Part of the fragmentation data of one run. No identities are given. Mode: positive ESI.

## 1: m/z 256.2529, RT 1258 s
STRONG (over 50%): 239.1975; 238.2267
MEDIUM (10 to 50%): 221.1867; 220.1875
WEAK (up to 10%): 219.1941

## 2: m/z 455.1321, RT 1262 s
STRONG (over 50%): 437.3389
MEDIUM (10 to 50%): 438.3925; 436.2762; 419.4419; 397.3809; 395.3375; 381.2329; 375.2194; 373.1455; 369.9896; 325.2198; 323.2897; 213.1554
WEAK (up to 10%): 420.3860; 409.4195; 399.3364; 394.2777; 376.2393; 371.1095; 367.2034; 285.2732; 255.1159

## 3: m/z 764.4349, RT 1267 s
STRONG (over 50%): 511.1435
MEDIUM (10 to 50%): 455.1403; 276.1755

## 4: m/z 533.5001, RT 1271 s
STRONG (over 50%): 280.2344
MEDIUM (10 to 50%): 515.4302; 433.1935; 263.2494; 254.2230
WEAK (up to 10%): 524.8177; 516.4670; 487.4665; 473.3856; 245.2323

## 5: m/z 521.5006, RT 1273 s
STRONG (over 50%): 280.2101
MEDIUM (10 to 50%): 504.4091; 503.4493; 263.1327; 242.1918
WEAK (up to 10%): 245.1782

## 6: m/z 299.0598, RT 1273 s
STRONG (over 50%): 280.2655; 243.1743; 173.1324; 139.9316; 133.1034; 109.1010; 97.1011; 95.0846
MEDIUM (10 to 50%): 227.9572; 149.0774; 146.1321; 116.8450

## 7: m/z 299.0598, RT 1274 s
STRONG (over 50%): 282.8859
MEDIUM (10 to 50%): 281.2455; 253.1901; 239.1788
WEAK (up to 10%): 283.6948; 271.3210; 264.3298; 257.2478; 199.0752; 197.0542

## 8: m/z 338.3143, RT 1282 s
STRONG (over 50%): 321.3888; 320.3421
MEDIUM (10 to 50%): 310.3612; 303.3065; 296.3457; 282.1700; 268.1758; 254.2211; 242.1224; 240.1096; 226.1122; 212.1155
WEAK (up to 10%): 336.2386; 292.3087; 281.2219; 279.3340; 260.2343; 209.9824; 206.1186; 198.1164; 186.0601; 172.1412

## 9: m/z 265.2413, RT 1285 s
STRONG (over 50%): 265.2438
WEAK (up to 10%): 246.2284; 222.9762; 95.0852

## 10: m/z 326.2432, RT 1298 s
STRONG (over 50%): 308.2739; 298.2892
MEDIUM (10 to 50%): 309.2727; 307.3268; 291.2451
WEAK (up to 10%): 289.3049; 284.2453; 269.1719; 267.2557; 123.0755; 109.1237

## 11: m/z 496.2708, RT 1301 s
STRONG (over 50%): 478.2704; 302.2114; 216.9220
MEDIUM (10 to 50%): 479.3215; 183.9767
WEAK (up to 10%): 460.4186; 440.2584; 436.2789; 422.3531; 378.2050

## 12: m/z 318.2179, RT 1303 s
STRONG (over 50%): 300.2156
MEDIUM (10 to 50%): 301.1467; 290.8304; 286.2150; 285.2722; 276.2808; 258.1942
WEAK (up to 10%): 316.1377; 287.2539; 283.1622; 281.3468; 263.1170; 261.1597; 256.0520; 243.1310; 215.1072; 209.0012; 206.1041; 179.1389; 163.2042; 149.0429; 135.0716

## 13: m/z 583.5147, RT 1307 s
STRONG (over 50%): 565.4906; 523.5416; 460.5532
MEDIUM (10 to 50%): 575.2974; 566.5275; 548.5212; 547.6764; 541.4069; 527.3707; 525.5756; 524.3712; 521.4391; 509.4861; 486.3958; 485.3782; 444.0913; 443.3243; 383.3485; 348.2949; 287.2228; 280.3522; 219.1105

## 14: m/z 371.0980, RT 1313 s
STRONG (over 50%): 355.0689; 285.0090; 266.9984; 195.0356
MEDIUM (10 to 50%): 281.0503; 266.2833; 116.9677
WEAK (up to 10%): 339.0372; 329.0060; 324.2709; 310.9963; 299.0603; 268.9781; 268.9494; 149.0446

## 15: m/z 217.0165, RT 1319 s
STRONG (over 50%): 147.0297; 132.9920
MEDIUM (10 to 50%): 199.0767; 189.1558; 175.1803; 173.0269; 161.0481; 157.0293; 155.0539; 119.0069; 105.1226
WEAK (up to 10%): 175.9628; 85.0794

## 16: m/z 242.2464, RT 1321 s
STRONG (over 50%): 225.1528; 224.0071
MEDIUM (10 to 50%): 207.1728; 206.0883; 182.0379; 130.1573; 116.0687; 101.9896; 88.0733
WEAK (up to 10%): 214.1389; 200.2041; 187.1470; 186.2020; 183.2030; 181.1578; 177.2137; 156.1024; 151.0787; 128.0806; 114.0643; 109.1450; 83.1113

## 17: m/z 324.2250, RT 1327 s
STRONG (over 50%): 307.3129; 306.2296
MEDIUM (10 to 50%): 296.2621; 288.2740; 282.3548; 268.2696; 266.3049; 265.2212; 264.2296; 263.3285; 254.2572; 240.2286; 226.2379; 212.1330; 198.1908; 184.1158; 170.1931; 123.0693; 111.0384
WEAK (up to 10%): 305.2461; 247.2374; 135.0540

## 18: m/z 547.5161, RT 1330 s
STRONG (over 50%): 280.2123
MEDIUM (10 to 50%): 268.2143; 263.1612
WEAK (up to 10%): 245.1444

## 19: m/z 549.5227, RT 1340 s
STRONG (over 50%): 281.1987; 280.2366
MEDIUM (10 to 50%): 282.2160; 270.1805; 269.2309; 268.2070; 264.1775
WEAK (up to 10%): 532.4713; 531.5089; 265.1707; 263.2056; 247.2771; 246.1535; 245.2193

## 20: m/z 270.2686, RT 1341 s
STRONG (over 50%): 253.2059; 235.1772
MEDIUM (10 to 50%): 252.2406; 234.1801
WEAK (up to 10%): 233.1801

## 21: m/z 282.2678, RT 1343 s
STRONG (over 50%): 265.2253; 264.2363
MEDIUM (10 to 50%): 247.2253; 246.2186
WEAK (up to 10%): 263.2884; 222.1833

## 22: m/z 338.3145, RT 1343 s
STRONG (over 50%): 321.3182; 186.0226; 172.0054; 109.1009; 97.1002
MEDIUM (10 to 50%): 316.7726; 282.2809; 271.2353; 226.0507; 185.0616; 94.0721; 90.9530

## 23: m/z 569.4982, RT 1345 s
STRONG (over 50%): 552.4557; 551.4380
MEDIUM (10 to 50%): 560.7265; 553.6097; 544.4716; 533.6484; 513.2056; 512.2286; 511.3716; 509.4106; 495.5814; 485.2793; 465.1830; 435.8507; 430.9174; 303.2194; 302.3427; 265.0898
WEAK (up to 10%): 539.3047; 510.5095; 487.2113; 481.4127

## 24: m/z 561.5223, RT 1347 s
STRONG (over 50%): 282.2205; 281.2162; 280.2246
MEDIUM (10 to 50%): 544.5814; 543.4763; 264.2172; 263.2760
WEAK (up to 10%): 265.2273; 246.2592; 245.2484

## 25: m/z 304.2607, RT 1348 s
STRONG (over 50%): 287.2443
MEDIUM (10 to 50%): 286.3059; 269.2635; 202.0954; 201.1086
WEAK (up to 10%): 259.2748; 220.2383; 219.2004; 203.2598; 189.1482; 177.1464; 163.1204

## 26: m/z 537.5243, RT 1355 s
STRONG (over 50%): 269.2154
MEDIUM (10 to 50%): 270.2163; 268.2035
WEAK (up to 10%): 520.2333; 519.4367

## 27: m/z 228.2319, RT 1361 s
STRONG (over 50%): 211.1011; 210.1286
MEDIUM (10 to 50%): 209.1665; 193.1626; 192.1975; 186.0651; 128.0960; 116.0800; 102.1259; 88.0340
WEAK (up to 10%): 172.0845; 168.0520; 149.1777; 144.0934; 130.0681; 113.9979; 100.1053; 97.0684

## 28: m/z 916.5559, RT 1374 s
STRONG (over 50%): 581.2418
MEDIUM (10 to 50%): 637.3040; 525.1790
WEAK (up to 10%): 393.0858

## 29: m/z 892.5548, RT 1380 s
STRONG (over 50%): 581.2415
MEDIUM (10 to 50%): 637.3038; 525.1787; 256.2629
WEAK (up to 10%): 393.0856

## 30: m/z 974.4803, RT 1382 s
STRONG (over 50%): 637.3939
MEDIUM (10 to 50%): 656.6588; 654.4343
WEAK (up to 10%): 827.5309; 657.5210; 581.4930

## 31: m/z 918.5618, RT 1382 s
STRONG (over 50%): 583.2469; 582.2443
MEDIUM (10 to 50%): 639.3102; 638.3076; 581.2412; 527.1844; 526.1819; 525.1785
WEAK (up to 10%): 637.3027; 394.0888; 393.0853

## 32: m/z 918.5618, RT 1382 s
STRONG (over 50%): 639.3232; 638.3848
MEDIUM (10 to 50%): 637.4216
WEAK (up to 10%): 281.2110; 280.1964

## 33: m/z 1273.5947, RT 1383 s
STRONG (over 50%): 581.2418
MEDIUM (10 to 50%): 637.3028; 525.1821; 393.0854

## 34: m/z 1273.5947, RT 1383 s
STRONG (over 50%): 637.3701
MEDIUM (10 to 50%): 581.3048; 525.2214

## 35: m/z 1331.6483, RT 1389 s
STRONG (over 50%): 1295.7893; 1246.6893; 1013.4041
MEDIUM (10 to 50%): 1314.1277; 1313.1494; 1289.4114; 1287.5573; 1271.6591; 1269.7805; 1252.6189; 1247.5790; 1213.0759; 1114.4985; 857.7866; 695.5331; 694.5402; 659.6036; 607.2628; 584.6539
WEAK (up to 10%): 1064.7355

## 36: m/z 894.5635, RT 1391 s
STRONG (over 50%): 639.3939; 638.4656
MEDIUM (10 to 50%): 637.4728

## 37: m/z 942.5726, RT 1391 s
STRONG (over 50%): 581.2416
MEDIUM (10 to 50%): 637.3038; 525.1785
WEAK (up to 10%): 393.0857

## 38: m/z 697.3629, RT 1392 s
STRONG (over 50%): 581.2411
MEDIUM (10 to 50%): 637.3035; 525.1784
WEAK (up to 10%): 659.2863; 393.0858

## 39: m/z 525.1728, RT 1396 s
STRONG (over 50%): 525.1799
MEDIUM (10 to 50%): 470.1214; 469.1177; 239.0471
WEAK (up to 10%): 413.0555; 393.0871; 337.0244; 295.1099; 283.1097

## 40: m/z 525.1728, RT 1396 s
STRONG (over 50%): 469.4809
WEAK (up to 10%): 413.7853; 239.8459

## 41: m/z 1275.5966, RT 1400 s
STRONG (over 50%): 639.3979; 638.3998; 637.4003
MEDIUM (10 to 50%): 583.3276; 582.3428; 581.3016; 526.2263; 525.2563
WEAK (up to 10%): 527.2965

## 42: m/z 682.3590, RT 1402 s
STRONG (over 50%): 581.2408; 525.1778
MEDIUM (10 to 50%): 469.1156; 393.0851; 337.0228
WEAK (up to 10%): 637.3033

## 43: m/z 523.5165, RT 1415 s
STRONG (over 50%): 395.3760; 256.2624; 224.9776; 184.0724
MEDIUM (10 to 50%): 513.7603; 463.2254; 428.7375; 410.4488; 395.8740; 315.3511; 293.9131; 269.0950; 266.9882; 244.9426; 243.9396; 243.1012; 242.9441; 223.0945; 207.8048; 193.1587; 190.0626; 121.1017

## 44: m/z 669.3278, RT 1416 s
STRONG (over 50%): 613.2670; 557.2045; 369.1819
MEDIUM (10 to 50%): 669.3299; 313.1194; 283.1088; 181.0258
WEAK (up to 10%): 501.1430; 245.0932

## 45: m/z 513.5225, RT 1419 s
STRONG (over 50%): 257.2661; 256.2627
MEDIUM (10 to 50%): 258.2691

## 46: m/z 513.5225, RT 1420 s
STRONG (over 50%): 258.1978; 257.2037; 256.2103

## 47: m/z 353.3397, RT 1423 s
STRONG (over 50%): 353.3363; 151.1479; 137.1322; 123.1165; 111.1164; 109.1008; 97.1007
MEDIUM (10 to 50%): 317.3195; 233.2259; 193.1947; 191.1791; 179.1791; 177.1634; 165.1634; 163.1479; 149.1322; 135.1165; 127.1114; 125.1322; 95.0851
WEAK (up to 10%): 275.2726; 205.1947

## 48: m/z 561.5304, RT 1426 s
STRONG (over 50%): 552.7144; 536.4160; 501.3819; 455.1676; 451.7188; 440.7113; 304.9112; 256.2630; 255.1472; 236.1273; 201.1883; 182.2143; 180.0508; 173.8670; 141.1172; 117.0778; 93.9827

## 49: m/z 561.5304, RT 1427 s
STRONG (over 50%): 306.3451
MEDIUM (10 to 50%): 544.5480; 543.4614; 503.4546; 501.4858; 434.2464; 305.1726; 289.2646; 256.2455
WEAK (up to 10%): 526.5677; 517.7145; 515.4687; 502.4060; 499.6044; 476.3616; 433.2529; 431.4491; 427.3811; 403.3477; 307.2577; 279.2704; 271.2725

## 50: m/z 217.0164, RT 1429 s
STRONG (over 50%): 199.0324; 173.0413; 157.0234; 155.0141; 133.0861
MEDIUM (10 to 50%): 200.0611; 175.0788; 161.1078; 128.9876; 119.0717; 115.0470
WEAK (up to 10%): 198.1138; 189.1312; 185.0850; 159.0160; 158.1309; 147.1588; 144.9821; 111.0133; 95.0885

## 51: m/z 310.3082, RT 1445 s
STRONG (over 50%): 293.2018; 292.2741
MEDIUM (10 to 50%): 280.3231; 275.2164; 274.2208; 268.1970; 254.2639; 240.1980; 239.2794; 226.1423; 212.2052; 198.2325; 170.1158; 97.0569
WEAK (up to 10%): 294.2628; 252.2478; 250.2937; 156.1463; 135.0485; 121.0015; 111.0513; 71.9883

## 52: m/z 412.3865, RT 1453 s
STRONG (over 50%): 352.3470
MEDIUM (10 to 50%): 395.3904; 394.3573; 218.0210
WEAK (up to 10%): 367.2922; 350.3588; 301.2261; 217.0329; 148.0813

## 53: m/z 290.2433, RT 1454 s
STRONG (over 50%): 273.2584; 175.0459
MEDIUM (10 to 50%): 274.1526; 272.2573; 221.2249; 207.1242; 203.1552; 193.0936; 179.2212; 177.1645; 165.1249; 163.1340; 150.9224; 149.0339; 137.0686; 135.0774; 123.0862; 109.0950; 95.0773
WEAK (up to 10%): 245.2450; 235.2162; 231.1332

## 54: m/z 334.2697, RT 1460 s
STRONG (over 50%): 304.2601
MEDIUM (10 to 50%): 334.2733
WEAK (up to 10%): 316.2989

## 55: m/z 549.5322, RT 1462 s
STRONG (over 50%): 532.3800; 282.2086; 268.1843
MEDIUM (10 to 50%): 183.9764
WEAK (up to 10%): 540.6076; 531.3982; 491.3869; 489.4439

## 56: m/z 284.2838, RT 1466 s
STRONG (over 50%): 266.2749; 248.2595
MEDIUM (10 to 50%): 267.2563
WEAK (up to 10%): 249.2585

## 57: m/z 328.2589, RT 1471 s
STRONG (over 50%): 310.3181
MEDIUM (10 to 50%): 267.2284
WEAK (up to 10%): 311.2257; 309.2841; 282.2857

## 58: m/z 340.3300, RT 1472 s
STRONG (over 50%): 322.2951; 267.3214
MEDIUM (10 to 50%): 323.3064; 291.2985; 280.3350
WEAK (up to 10%): 305.2753; 304.3304; 284.2641; 281.3368; 278.2817; 270.1836; 266.3160; 248.2527; 242.1628; 227.9292; 214.0336; 200.0219; 187.9988; 186.0764; 171.9840; 123.1588; 109.1016

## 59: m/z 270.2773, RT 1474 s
STRONG (over 50%): 253.2125; 252.2317
MEDIUM (10 to 50%): 235.1593
WEAK (up to 10%): 242.2070; 228.1284; 210.2042; 168.1981; 158.1041; 154.1496; 84.0408

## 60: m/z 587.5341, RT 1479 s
STRONG (over 50%): 569.4962; 446.2430; 306.2602
MEDIUM (10 to 50%): 570.4706; 530.3707; 528.3251; 527.4159; 513.3608; 489.1624; 447.0452; 370.2097; 305.3435; 289.2047; 282.2587
WEAK (up to 10%): 552.1799; 551.3452; 545.3087; 529.4977; 499.3532; 490.3069; 306.8784; 271.2674

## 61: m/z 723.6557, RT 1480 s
STRONG (over 50%): 301.7528; 301.2515
MEDIUM (10 to 50%): 442.3882
WEAK (up to 10%): 441.8879

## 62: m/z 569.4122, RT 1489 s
STRONG (over 50%): 288.2978
MEDIUM (10 to 50%): 551.4365; 509.4517
WEAK (up to 10%): 552.5100; 533.3691; 497.5475; 483.3283; 429.3992; 286.2527; 283.2931

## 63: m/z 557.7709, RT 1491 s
STRONG (over 50%): 540.5294; 539.4639
MEDIUM (10 to 50%): 541.4940; 523.6140; 522.5161; 521.5559; 515.3666; 514.4034; 513.4203; 512.4958; 511.5859; 499.5050; 498.4622; 497.3894; 483.4462; 427.3537; 417.3384; 411.4808; 294.2738; 239.1461
WEAK (up to 10%): 351.3076; 277.2065

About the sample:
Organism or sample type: Homo sapiens
Mass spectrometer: LTQ Orbitrap Velos
Sample: method: lipidomics, positive mode; treatment: MERS-CoV delta16 mutant infection; material: Calu-3 2B4 cells; time: 24 hours
Title: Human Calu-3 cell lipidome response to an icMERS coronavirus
